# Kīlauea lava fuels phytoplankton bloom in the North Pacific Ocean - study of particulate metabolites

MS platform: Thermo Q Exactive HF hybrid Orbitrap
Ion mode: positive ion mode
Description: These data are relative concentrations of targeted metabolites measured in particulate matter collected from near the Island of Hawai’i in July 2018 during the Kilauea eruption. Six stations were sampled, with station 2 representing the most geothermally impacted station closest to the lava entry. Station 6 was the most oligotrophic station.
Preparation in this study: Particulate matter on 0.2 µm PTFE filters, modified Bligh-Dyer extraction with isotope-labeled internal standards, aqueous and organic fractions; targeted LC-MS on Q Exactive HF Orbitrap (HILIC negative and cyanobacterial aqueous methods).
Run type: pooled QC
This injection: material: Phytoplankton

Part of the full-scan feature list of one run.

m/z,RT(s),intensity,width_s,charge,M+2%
151.075,90,3.8e4,139,-,-
149.956,90,3.7e4,11,-,-
111.969,90,1.7e5,164,-,-
170.081,90,8.1e4,4,-,-
99.014,90,7.6e4,3,-,-
248.132,90,6.4e4,5,-,-
183.988,90,6.3e4,7,-,-
211.058,90,3.9e4,4,-,-
105.070,91,3.8e4,13,-,-
94.547,91,2.4e5,10,-,-
253.118,91,1.3e5,3,-,-
181.127,91,7.9e4,2,-,-
127.039,91,6.1e4,7,-,-
201.110,91,4.3e4,2,-,-
169.127,92,7.8e4,2,-,-
138.088,92,7.3e4,2,-,-
110.060,92,4.2e4,107,-,-
172.996,92,4.6e4,4,-,-
352.845,92,3.6e4,4,-,-
180.136,92,3.5e4,3,-,-
110.522,92,1.6e5,1,-,-
101.053,92,3.8e4,9,-,-
286.128,93,1.1e5,6,-,-
141.984,93,9.7e4,37,-,-
160.023,93,6.2e4,2,-,-
94.546,93,2.6e5,9,-,-
183.988,93,5.6e4,2,-,-
196.083,94,4.8e5,3,1,-
171.099,94,4.4e5,3,-,-
223.108,94,1.5e5,3,-,-
151.061,94,6.1e4,2,-,-
120.081,94,5.1e4,11,-,-
167.982,94,3.5e4,7,-,-
149.117,94,4.4e4,2,-,-
280.129,95,7.6e4,3,-,-
172.996,95,4.5e4,8,-,-
112.076,95,4.3e4,55,-,-
111.522,95,5.9e4,3,-,-
110.522,96,2.0e5,4,-,-
200.991,96,6.2e4,8,-,-
154.967,96,3.5e4,7,-,-
124.041,97,6.7e5,52,-,-
139.075,97,1.1e5,88,-,-
167.107,97,8.3e4,28,-,-
183.988,97,6.0e4,5,-,-
163.042,97,9.5e4,4,-,-
231.170,97,2.3e5,4,-,-
213.283,97,4.7e4,21,-,-
214.900,97,4.3e4,15,-,-
328.233,98,4.3e5,3,1,-
140.068,98,5.9e4,142,-,-
194.067,98,8.5e5,3,1,-
99.014,98,8.2e4,13,-,-
321.131,98,5.0e4,3,-,-
216.049,98,3.7e4,2,-,-
214.115,99,4.5e4,4,-,-
176.952,99,4.1e4,72,-,-
199.997,99,3.6e4,4,-,-
208.575,99,4.1e4,7,-,-
113.036,99,3.7e4,16,-,-
222.605,100,5.1e4,4,-,-
235.671,100,4.8e4,5,-,-
346.186,100,3.5e4,2,-,-
128.951,100,5.2e5,232,-,-
237.123,100,1.7e5,3,-,-
294.145,100,1.4e5,3,-,-
360.223,100,8.1e4,4,-,-
111.522,100,5.3e4,6,-,-
94.546,101,2.2e5,14,-,-
265.149,101,6.6e4,3,-,-
314.181,101,1.5e5,3,-,-
319.136,101,1.4e5,3,-,-
297.155,101,6.4e4,3,-,-
342.212,101,3.8e4,3,-,-
102.092,102,5.1e5,5,1,-
302.196,102,1.5e5,3,-,-
213.110,102,6.9e4,3,-,-
114.967,102,5.4e4,134,-,-
172.996,102,3.9e4,5,-,-
267.134,102,6.4e4,4,-,-
223.064,102,3.9e4,41,-,-
99.513,102,2.7e5,137,-,-
176.927,102,3.8e4,94,-,-
196.116,103,8.9e4,3,-,-
128.071,103,6.5e4,6,-,-
136.076,103,6.1e4,4,-,-
197.122,103,5.7e4,3,-,-
195.110,103,1.5e5,3,-,-
149.956,104,3.6e4,13,-,-
141.984,104,9.1e4,8,-,-
245.136,104,6.1e4,5,-,-
126.956,104,3.9e4,126,-,-
315.119,104,3.5e4,2,-,-
151.979,105,4.3e4,39,-,-
111.522,105,5.5e4,5,-,-
429.271,105,4.1e4,3,-,-
328.160,105,3.6e4,5,-,-
134.064,105,1.1e5,5,-,-
281.150,105,8.5e4,4,-,-
186.956,106,4.9e5,182,-,-
131.974,106,8.6e5,176,-,-
114.074,106,5.6e5,3,1,-
193.144,106,8.4e4,6,-,-
230.140,106,4.2e4,5,-,-
172.996,106,4.0e4,4,-,-
118.968,106,3.6e4,20,-,-
215.125,106,5.6e5,6,1,-
200.991,106,6.0e4,6,-,-
270.134,107,1.3e5,4,-,-
99.014,107,6.8e4,4,-,-
97.515,107,8.1e4,119,-,-
295.129,107,1.4e5,5,1,-
317.091,107,3.9e4,24,-,-
94.546,108,2.0e5,7,-,-
158.154,108,3.8e4,7,-,-
216.096,109,1.3e5,12,-,-
222.603,109,5.8e4,32,-,-
111.522,109,5.2e4,4,-,-
101.053,109,3.5e4,25,-,-
228.123,109,4.5e4,3,-,-
90.507,109,4.3e4,48,-,-
172.996,110,4.0e4,11,-,-
99.014,110,7.4e4,4,-,-
108.058,110,7.1e4,294,-,-
284.149,110,5.1e4,5,-,-
223.097,111,9.1e4,197,-,-
217.954,111,5.0e4,104,-,-
184.986,111,1.8e5,154,-,-
216.095,111,1.3e5,9,-,-
200.991,111,5.8e4,7,-,-
313.910,111,3.5e4,6,-,-
111.522,112,5.2e4,4,-,-
183.989,113,7.2e4,57,-,-
429.075,113,3.7e4,2,-,-
385.110,113,5.6e5,3,1,4
407.092,113,1.6e5,3,-,-
160.023,113,5.7e4,3,-,-
141.984,113,9.5e4,12,-,-
197.081,113,4.6e4,4,-,-
469.063,113,4.4e4,2,-,-
94.546,114,2.0e5,9,-,-
259.100,114,1.3e5,3,-,-
99.014,114,8.4e4,6,-,-
133.975,116,7.4e4,142,-,-
209.119,116,1.2e5,3,-,-
186.981,116,7.5e4,135,-,-
171.101,116,6.0e4,20,-,-
147.066,116,5.1e4,3,-,-
230.098,116,5.0e4,3,-,-
192.093,117,9.7e4,3,-,-
130.065,117,5.3e4,3,-,-
111.522,117,4.4e4,3,-,-
190.083,117,3.5e4,2,-,-
146.060,117,9.3e4,3,-,-
200.991,117,5.9e4,5,-,-
159.092,117,5.7e4,3,-,-
132.081,117,4.7e4,3,-,-
293.855,117,4.0e4,38,-,-
227.079,117,7.9e4,3,-,-
144.081,117,6.4e4,4,-,-
115.076,118,6.9e4,52,-,-
227.175,118,4.7e4,3,-,-
169.998,119,6.6e4,297,-,-
94.546,119,1.8e5,3,-,-
171.101,119,4.4e4,6,-,-
213.283,119,4.2e4,5,-,-
214.900,119,4.0e4,5,-,-
140.996,119,4.0e4,82,-,-
141.984,119,1.0e5,7,-,-
135.945,120,3.5e4,62,-,-
216.096,120,1.4e5,16,-,-
181.988,120,4.8e4,122,-,-
98.014,121,4.9e4,34,-,-
149.956,121,3.7e4,12,-,-
111.522,121,5.1e4,3,-,-
214.115,121,4.4e4,20,-,-
160.023,121,8.0e4,7,-,-
246.170,121,5.7e4,6,-,-
193.013,121,5.4e4,3,-,-
137.096,121,3.5e4,36,-,-
171.102,122,5.1e4,13,-,-
160.023,123,6.8e4,4,-,-
111.522,123,6.9e4,2,-,-
180.575,123,5.4e4,14,-,-
150.085,123,4.2e4,3,-,-
246.007,123,3.9e4,4,-,-
287.034,123,3.5e4,2,-,-
167.034,124,7.0e4,4,-,-
210.998,124,4.3e4,3,-,-
213.283,124,5.1e4,6,-,-
214.900,124,4.8e4,6,-,-
141.983,124,9.0e4,1,-,-
180.575,124,5.3e4,4,-,-
167.070,124,3.8e4,34,-,-
94.546,125,1.7e5,7,-,-
216.095,125,1.4e5,32,-,-
169.086,125,5.4e4,14,-,-
111.522,125,5.4e4,4,-,-
361.679,125,4.6e4,3,-,-
327.201,126,6.3e5,3,1,-
349.183,126,5.8e5,4,1,-
173.960,126,4.7e4,33,-,-
372.259,126,2.8e5,3,1,-
156.991,126,2.6e5,80,-,-
99.014,126,8.5e4,9,-,-
365.157,126,4.1e4,3,-,-
183.063,127,5.7e4,4,-,-
298.097,127,2.5e5,3,1,-
314.092,127,1.5e5,4,1,-
253.191,128,1.2e5,3,-,-
240.054,128,4.0e4,3,-,-
105.004,128,3.5e4,5,-,-
110.522,128,2.0e5,44,-,-
404.249,128,4.4e4,6,-,-
214.115,129,4.1e4,16,-,-
276.913,129,3.9e4,53,-,-
99.014,129,8.8e4,7,-,-
184.961,129,3.8e4,55,-,-
141.984,130,9.6e4,14,-,-
189.060,130,4.3e4,37,-,-
180.575,130,4.3e4,6,-,-
245.186,130,4.1e4,4,-,-
171.959,130,3.7e4,22,-,-
363.163,130,5.4e4,4,-,-
358.207,130,1.5e5,3,-,-
178.991,131,1.0e5,131,-,-
172.996,131,4.2e4,8,-,-
227.175,132,3.6e5,4,1,-
284.149,133,2.4e5,4,1,-
94.546,133,1.6e5,5,-,-
184.486,134,4.0e4,15,-,-
180.575,134,4.0e4,3,-,-
265.155,134,4.0e4,3,-,-
158.118,134,8.3e4,8,-,-
111.522,135,5.5e4,7,-,-
372.186,136,4.9e4,4,-,-
213.283,136,3.9e4,7,-,-
214.900,136,3.7e4,7,-,-
160.023,137,6.5e4,13,-,-
93.070,137,3.7e4,73,-,-
111.522,137,6.2e4,2,-,-
180.574,137,4.1e4,2,-,-
102.536,138,4.2e5,67,-,-
174.113,138,1.1e5,4,-,-
156.102,138,7.7e4,4,-,-
196.095,138,5.3e4,3,-,-
219.170,138,3.9e4,3,-,-
128.107,139,7.0e4,5,-,-
180.574,139,5.3e4,4,-,-
293.081,139,4.0e4,8,-,-
158.003,140,6.1e5,76,-,-
180.990,140,7.8e4,193,-,-
109.042,140,3.5e4,9,-,-
245.186,140,2.1e5,4,1,-
174.070,140,6.7e4,3,-,-
155.070,140,5.4e4,11,-,-
226.053,141,1.7e5,241,-,-
159.006,141,3.6e4,124,-,-
195.994,141,1.5e5,124,-,-
117.067,141,4.2e4,3,-,-
135.970,141,4.2e4,78,-,-
146.092,142,1.1e5,3,-,-
100.510,142,1.1e5,125,-,-
117.960,142,1.0e5,133,-,-
118.073,142,8.8e4,4,-,-
181.127,142,8.0e4,4,-,-
159.965,142,7.9e4,142,-,-
97.008,142,4.9e4,133,-,-
119.080,142,4.4e4,2,-,-
303.884,142,2.0e5,153,-,-
121.095,142,1.6e5,3,-,-
216.096,142,1.5e5,38,-,-
147.642,142,8.9e4,3,-,-
96.961,142,7.0e4,95,-,-
378.215,142,5.9e4,3,-,-
245.159,142,5.3e4,4,-,-
119.072,142,5.2e4,2,-,-
119.070,142,4.1e4,3,-,-
263.926,142,4.0e4,53,-,-
154.967,142,4.0e4,83,-,-
164.126,142,7.6e5,4,-,-
134.093,142,2.7e5,3,1,-
112.018,142,2.6e5,511,-,-
148.572,142,8.5e4,3,-,-
133.086,142,7.5e4,4,-,-
125.964,142,7.4e4,89,-,-
139.982,142,6.2e4,196,-,-
111.522,142,6.0e4,5,-,-
108.081,142,4.1e4,17,-,-
180.574,142,4.0e4,6,-,-
172.996,142,3.9e4,8,-,-
132.078,142,3.9e4,3,-,-
173.959,142,3.6e4,44,-,-
146.093,143,2.3e5,3,-,-
94.546,143,1.8e5,6,-,-
141.984,143,9.3e4,12,-,-
195.102,143,3.6e4,120,-,-
172.977,143,7.7e4,135,-,-
215.983,143,3.5e4,35,-,-
200.972,143,1.7e5,159,-,-
179.086,143,4.4e4,3,-,-
197.097,144,1.0e5,4,-,-
142.123,144,8.4e4,4,-,-
214.115,144,4.8e4,11,-,-
115.964,144,2.4e5,154,-,-
160.133,144,1.4e5,3,-,-
151.091,144,1.2e5,4,1,-
248.051,144,7.8e4,164,-,-
182.115,144,3.8e4,2,-,-
214.064,144,5.4e4,15,-,-
101.528,144,3.5e4,10,-,-
137.998,145,3.5e4,13,-,-
111.522,146,6.2e4,5,-,-
295.165,146,4.9e4,4,-,-
94.546,146,1.4e5,4,-,-
99.014,146,7.7e4,11,-,-
213.283,147,4.6e4,9,-,-
214.900,147,4.4e4,8,-,-
148.019,147,3.4e5,255,-,-
180.575,147,6.2e4,6,-,-
124.041,147,3.8e5,12,1,-
265.155,148,8.3e4,4,-,-
172.996,148,4.5e4,12,-,-
190.072,148,5.8e4,4,-,-
171.101,149,4.1e4,4,-,-
111.522,150,5.3e4,3,-,-
217.107,150,4.7e4,4,-,-
126.972,150,1.4e5,139,-,-
112.967,150,7.7e4,131,-,-
99.014,150,6.8e4,2,-,-
257.100,150,4.6e4,2,-,-
139.988,150,3.0e5,267,-,-
180.575,151,4.5e4,3,-,-
214.064,151,5.0e4,5,-,-
155.975,152,4.5e4,115,-,-
111.021,152,6.3e5,138,-,-
94.547,152,9.4e4,6,-,-
141.984,153,8.6e4,4,-,-
99.014,153,6.8e4,4,-,-
200.991,154,6.3e4,33,-,-
180.575,154,3.7e4,3,-,-
108.518,154,4.5e4,54,-,-
171.101,154,3.7e4,2,-,-
161.970,154,3.7e4,54,-,-
180.574,155,3.7e4,9,-,-
245.186,155,1.6e5,4,1,-
111.522,155,5.7e4,6,-,-
275.889,156,1.2e5,159,-,-
256.044,156,4.3e4,6,-,-
171.101,156,3.9e4,3,-,-
295.165,156,6.9e4,4,-,-
222.604,156,5.2e4,11,-,-
213.283,156,5.1e4,12,-,-
214.900,156,5.1e4,12,-,-
230.106,157,4.7e4,5,-,-
180.575,157,5.0e4,6,-,-
141.984,157,9.3e4,4,-,-
179.131,157,4.5e4,5,-,-
191.031,157,3.5e4,4,-,-
258.042,158,4.8e4,7,-,-
171.101,158,4.2e4,3,-,-
184.961,158,3.7e4,67,-,-
111.538,158,3.5e4,3,-,-
167.055,158,5.2e4,4,-,-
124.041,159,3.2e5,1,-,-
151.097,159,3.6e4,110,-,-
122.019,159,4.3e5,172,-,-
324.192,159,3.7e4,4,-,-
132.004,160,1.2e5,424,-,-
123.117,160,5.1e4,6,-,-
206.067,160,4.6e4,5,-,-
223.063,160,4.0e4,79,-,-
172.996,161,4.0e4,13,-,-
141.984,162,8.1e4,5,-,-
149.956,162,3.7e4,25,-,-
214.064,162,5.4e4,14,-,-
213.283,163,4.4e4,7,-,-
99.014,163,7.8e4,8,-,-
214.900,163,4.0e4,7,-,-
124.041,164,3.3e5,7,-,-
183.989,164,6.5e4,86,-,-
94.546,165,1.3e5,15,-,-
255.944,165,5.2e4,172,-,-
214.253,166,3.8e4,6,-,-
141.984,166,8.3e4,8,-,-
124.041,167,3.2e5,3,-,-
222.605,167,4.9e4,2,-,-
111.522,167,4.6e4,2,-,-
99.014,167,7.8e4,4,-,-
371.228,167,3.0e5,4,1,-
393.210,168,2.4e5,4,1,-
416.286,168,1.5e5,5,1,-
171.101,169,3.5e4,3,-,-
100.033,169,4.5e4,131,-,-
180.574,169,4.1e4,5,-,-
111.522,170,4.6e4,2,-,-
295.165,170,4.1e4,4,-,-
99.014,172,6.7e4,6,-,-
171.101,172,3.9e4,5,-,-
148.522,172,6.1e4,62,-,-
